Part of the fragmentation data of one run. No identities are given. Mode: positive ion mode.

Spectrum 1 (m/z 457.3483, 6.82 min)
strong (>30%): 457.3483
medium (5-30%): 455.3462 353.1543 272.1486 271.2265 215.1745 161.1274 139.0405 117.0877 103.0518

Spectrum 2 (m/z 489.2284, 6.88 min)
strong (>30%): 487.3593 249.1157 105.0702
medium (5-30%): 489.2251 487.3090 369.1755 195.0946 187.1392 119.0471 106.0717

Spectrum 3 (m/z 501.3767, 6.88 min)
strong (>30%): 501.3779
medium (5-30%): 412.3163 285.2645 284.2637 247.1523 227.1278 191.1787 191.1064 175.1330 123.0797

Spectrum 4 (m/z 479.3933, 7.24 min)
strong (>30%): 479.3989 283.1768 177.1119 133.0864
medium (5-30%): 313.2688 285.2769 265.1687 221.1392 197.2310 89.0615

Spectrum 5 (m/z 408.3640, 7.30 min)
strong (>30%): 391.3425
medium (5-30%): 392.3445 348.3180 347.3114 347.2172 285.2791 195.1237 177.1140 151.0971 89.0597

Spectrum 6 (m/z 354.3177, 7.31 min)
strong (>30%): 354.3156 331.3053
medium (5-30%): 349.3054 332.3083 313.2930 303.2632 127.0926 121.0715 113.0789 95.0185

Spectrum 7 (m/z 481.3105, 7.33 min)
strong (>30%): 283.2631 133.0890
medium (5-30%): 481.3078 443.3542 383.3245 285.2722 284.2639 177.1134 109.1025 107.0888

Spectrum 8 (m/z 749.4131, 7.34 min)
strong (>30%): 749.4080
medium (5-30%): 648.4637 629.4714
weak (<5%): 339.3217 337.3001 283.2617 222.1434 161.1140 133.0881 117.0875

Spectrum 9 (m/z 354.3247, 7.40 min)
strong (>30%): 331.3042
medium (5-30%): 332.3059 313.2858 253.2858 181.0843 145.1070 117.0740 99.0620 98.0152 79.0192

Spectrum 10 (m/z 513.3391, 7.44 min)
strong (>30%): 513.3411
medium (5-30%): 511.3727 455.3189 347.1060 275.1076 263.1694 257.0973 255.2289 251.2368 193.1302

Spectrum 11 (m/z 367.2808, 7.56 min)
strong (>30%): 367.2824
medium (5-30%): 365.2710 239.2397 99.0772
weak (<5%): 365.1803 351.2906 324.2589 283.2467 265.2613 195.1030

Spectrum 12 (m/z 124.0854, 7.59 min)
strong (>30%): 124.0874
medium (5-30%): 83.0645

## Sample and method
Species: Homo sapiens
Instrument: maXis
Preparation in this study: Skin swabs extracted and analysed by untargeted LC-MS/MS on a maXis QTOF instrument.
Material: skin swab
Clinical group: healthy
Study: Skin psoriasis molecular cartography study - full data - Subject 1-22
